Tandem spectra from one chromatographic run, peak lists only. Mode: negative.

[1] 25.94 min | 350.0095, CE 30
mass: [59.0139,61.9884,121.0293,181.9947,347.8033]
h: [0.60,0.16,1.00,0.19,0.19]

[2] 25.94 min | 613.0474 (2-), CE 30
mass: [128.6388,141.0170,203.0336,211.9726,283.2653,392.5428,988.1541]
h: [0.20,0.39,1.00,0.25,0.88,0.22,0.27]

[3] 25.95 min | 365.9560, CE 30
mass: [59.0140,61.9885,84.0097,93.0351,119.9464,143.9918,283.2642,283.3014,284.2674]
h: [0.15,0.06,0.05,0.05,0.37,0.09,1.00,0.08,0.25]

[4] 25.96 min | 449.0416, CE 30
mass: [57.3625,101.1419,116.7235,118.2882,121.0297,141.0173,203.0325]
h: [0.12,0.16,0.14,0.12,0.54,0.44,1.00]

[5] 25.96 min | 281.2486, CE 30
mass: [116.9724,281.2486]
h: [0.08,1.00]

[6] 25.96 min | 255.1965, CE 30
mass: [132.8390]
h: [1.00]

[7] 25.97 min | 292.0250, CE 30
mass: [59.0139,61.9883,193.1600,244.7644,248.2035]
h: [0.51,1.00,0.26,0.26,0.80]

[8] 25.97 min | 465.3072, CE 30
mass: [56.9917,59.0139,67.9928,405.2878]
h: [0.15,1.00,0.15,0.33]

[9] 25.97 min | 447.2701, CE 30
mass: [59.0140,61.9884,67.0636,118.9695,119.9469,141.0173,189.9560,283.2645,324.0569,365.2678]
h: [0.24,0.25,0.21,0.41,0.53,0.48,0.25,1.00,0.21,0.91]

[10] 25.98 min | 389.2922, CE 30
mass: [59.0138,61.9883,101.9340,143.9912]
h: [1.00,0.03,0.01,0.08]

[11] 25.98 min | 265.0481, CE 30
mass: [51.2403,74.5398,83.0809,83.6145,87.7411,102.2409,121.0293,213.3227]
h: [0.10,0.10,0.09,0.10,0.10,0.10,1.00,0.12]

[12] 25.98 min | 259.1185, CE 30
mass: [59.0139,64.0264,121.0298,200.9796,240.8505,259.1204]
h: [0.50,0.31,1.00,0.28,0.33,0.58]

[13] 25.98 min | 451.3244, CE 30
mass: [61.9884,77.9889,119.9471,121.0294,146.9663,206.0078,276.7283]
h: [0.18,0.08,0.08,1.00,0.14,0.15,0.07]

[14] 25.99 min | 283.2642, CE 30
mass: [118.9695,119.9468,283.2643]
h: [0.01,0.01,1.00]

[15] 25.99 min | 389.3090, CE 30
mass: [59.0138,61.9883,143.9915,314.8122]
h: [1.00,0.03,0.09,0.01]

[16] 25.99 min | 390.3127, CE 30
mass: [59.0138,60.0172,61.9883,75.0722,143.9915]
h: [1.00,0.15,0.21,0.04,0.54]

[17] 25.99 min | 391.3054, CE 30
mass: [59.0138,60.0172,61.9883,143.9924]
h: [1.00,0.16,0.18,0.20]

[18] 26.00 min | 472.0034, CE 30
mass: [61.9884,108.0363,109.8909,143.9909]
h: [0.35,0.10,0.10,1.00]

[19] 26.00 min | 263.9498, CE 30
mass: [59.2340,61.2825,63.3692,87.6398,94.2685,134.4014,162.4850,262.3228]
h: [0.83,1.00,0.75,0.72,0.75,0.82,0.77,0.82]

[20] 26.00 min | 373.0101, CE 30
mass: [59.0139,61.9884,127.0014,141.0170,143.9917]
h: [0.69,1.00,0.86,0.50,0.30]

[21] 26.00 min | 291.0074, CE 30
mass: [59.0138,61.9882,90.8977,127.0017,141.0171,236.1631]
h: [0.13,1.00,0.06,0.26,0.07,0.06]

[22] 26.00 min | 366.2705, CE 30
mass: [59.0141,61.9886,119.9465,121.0294,141.0168,203.0332,284.2664]
h: [0.15,0.17,0.62,1.00,0.14,0.46,0.52]

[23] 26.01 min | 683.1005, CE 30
mass: [72.4740,323.9009,390.6920]
h: [0.77,1.00,0.91]

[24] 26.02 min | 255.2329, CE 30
mass: [255.1616,255.2044,255.2329,255.2877,255.3031]
h: [0.01,0.03,1.00,0.01,0.01]

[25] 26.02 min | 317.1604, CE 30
mass: [59.0139,128.7393,135.9172,235.9742,243.4754]
h: [1.00,0.25,0.23,0.58,0.26]

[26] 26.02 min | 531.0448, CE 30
mass: [121.0302,141.0175,203.0330,243.7501]
h: [0.52,0.71,1.00,0.24]

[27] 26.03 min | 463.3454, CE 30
mass: [52.9897,59.0138,178.8689,217.0056,235.8193,275.8068,283.2633]
h: [0.15,0.36,0.17,0.15,0.14,0.14,1.00]

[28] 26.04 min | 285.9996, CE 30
mass: [59.0138,122.0334,185.0329]
h: [1.00,0.35,0.12]

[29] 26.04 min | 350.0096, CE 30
mass: [53.5502,58.3704,59.0138,86.2787,121.0297,267.2364,338.5140]
h: [0.26,0.25,0.59,0.24,1.00,0.26,0.23]

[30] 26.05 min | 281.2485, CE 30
mass: [116.9723,281.2485]
h: [0.08,1.00]

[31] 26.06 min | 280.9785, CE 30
mass: [116.9724]
h: [1.00]

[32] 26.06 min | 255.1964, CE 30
mass: [108.9438]
h: [1.00]

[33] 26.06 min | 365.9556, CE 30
mass: [59.0139,96.9655,119.9471,141.9030,143.9914,283.2643,283.3015,284.2685]
h: [0.12,0.05,0.26,0.06,0.08,1.00,0.08,0.23]

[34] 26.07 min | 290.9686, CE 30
mass: [59.0139,61.9883,91.8801,127.0013,141.0178,272.8016,286.9838]
h: [0.15,1.00,0.05,0.24,0.12,0.05,0.06]

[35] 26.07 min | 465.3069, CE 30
mass: [52.6615,55.0915,59.0138,405.2858,452.7681]
h: [0.13,0.13,1.00,0.24,0.14]

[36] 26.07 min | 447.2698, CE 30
mass: [59.0140,119.9474,141.0181,283.2656,365.2681,372.7043]
h: [0.39,0.77,0.41,1.00,0.97,0.29]

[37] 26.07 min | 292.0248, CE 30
mass: [56.9486,59.0139,61.9884,193.1590,248.2042,258.1695]
h: [0.27,1.00,0.75,0.37,0.76,0.26]

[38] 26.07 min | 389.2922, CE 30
mass: [59.0138,61.9882,133.0601,143.9915,369.2802]
h: [1.00,0.04,0.01,0.07,0.01]

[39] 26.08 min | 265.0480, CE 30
mass: [121.0292,131.0587,172.1022]
h: [1.00,0.09,0.09]

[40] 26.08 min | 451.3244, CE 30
mass: [61.9884,80.0614,115.0686,121.0295,146.9659,206.0076]
h: [0.15,0.08,0.07,1.00,0.17,0.09]

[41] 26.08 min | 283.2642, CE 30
mass: [118.9694,119.9471,283.2641]
h: [0.01,0.01,1.00]

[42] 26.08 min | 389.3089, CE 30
mass: [59.0138,61.9883,100.9337,143.9915]
h: [1.00,0.02,0.01,0.07]

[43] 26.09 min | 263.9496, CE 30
mass: [71.8215,100.1386,107.7729,114.4901,122.4569]
h: [0.89,0.89,0.95,1.00,0.89]

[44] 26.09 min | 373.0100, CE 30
mass: [59.0139,61.9882,127.0013,141.0175,143.9909,246.7426]
h: [0.51,1.00,0.74,0.48,0.32,0.22]

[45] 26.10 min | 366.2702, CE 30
mass: [61.9884,119.9469,121.0292,143.9917,203.0322,283.2648,284.2664]
h: [0.16,0.70,1.00,0.21,0.52,0.15,0.51]

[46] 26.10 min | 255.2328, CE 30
mass: [255.1618,255.2046,255.2328,255.2871,255.3033]
h: [0.01,0.03,1.00,0.01,0.01]

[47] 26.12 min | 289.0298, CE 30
mass: [59.0138,60.0173,186.9628,204.9748,228.9752]
h: [1.00,0.09,0.06,0.07,0.12]

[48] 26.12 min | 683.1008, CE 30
mass: [71.9510,146.4854,258.0992,295.3936]
h: [0.89,0.88,0.85,1.00]

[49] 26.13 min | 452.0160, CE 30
mass: [59.0139,61.9884,70.0818,121.0293,141.0177,206.0078,380.4113]
h: [0.08,0.19,0.09,1.00,0.09,0.13,0.08]

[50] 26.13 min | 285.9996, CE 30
mass: [59.0138,121.0289,122.0330,225.9800]
h: [1.00,0.14,0.33,0.14]

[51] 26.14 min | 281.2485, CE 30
mass: [116.9723,281.2486]
h: [0.08,1.00]

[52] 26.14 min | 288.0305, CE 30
mass: [59.0138,61.9883,185.9623,203.9732,227.9728,228.0044,228.9811]
h: [1.00,0.02,0.05,0.12,0.16,0.01,0.04]

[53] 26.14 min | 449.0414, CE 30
mass: [98.1137,121.0292,141.0174,203.0323]
h: [0.08,0.53,0.25,1.00]

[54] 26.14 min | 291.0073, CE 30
mass: [59.0138,61.9883,73.0230,127.0013]
h: [0.22,1.00,0.06,0.12]

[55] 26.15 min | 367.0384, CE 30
mass: [59.0138,119.9470,121.0294,121.9439,141.0168,203.0325,284.2676,285.2714,308.9696,324.9657]
h: [0.07,0.03,1.00,0.03,0.12,0.53,0.18,0.03,0.09,0.04]

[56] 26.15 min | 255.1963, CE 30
mass: [197.9630]
h: [1.00]

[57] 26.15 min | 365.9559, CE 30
mass: [59.0138,61.9883,119.9470,190.2121,283.2644,284.2677]
h: [0.11,0.07,0.30,0.06,1.00,0.27]

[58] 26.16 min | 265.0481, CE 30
mass: [55.2425,79.2710,104.4123,106.6846,114.0287,121.0293]
h: [0.09,0.09,0.09,0.10,0.10,1.00]

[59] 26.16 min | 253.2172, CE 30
mass: [65.1653,253.2173]
h: [0.10,1.00]

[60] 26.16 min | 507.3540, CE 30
mass: [59.0139,88.9737,178.9887,245.0359,327.9059,405.2787]
h: [1.00,0.17,0.25,0.21,0.19,0.20]

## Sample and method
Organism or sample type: Caenorhabditis elegans
Instrument: Thermo Orbitrap ID-X Tribrid
Sample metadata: medium: NGM plates with OP50, 51 mM NaCl; time: day 1 adult; material: whole worms (day 1 adults); method: negative mode lipidomics, C18; genotype: osm-8(dr170) ptr-23(dr180) double mutant; chromatography: Reversed phase; Thermo Accucore Vanquish C18+ UHPLC (100 x 2.1mm, 1.5um)
Dataset: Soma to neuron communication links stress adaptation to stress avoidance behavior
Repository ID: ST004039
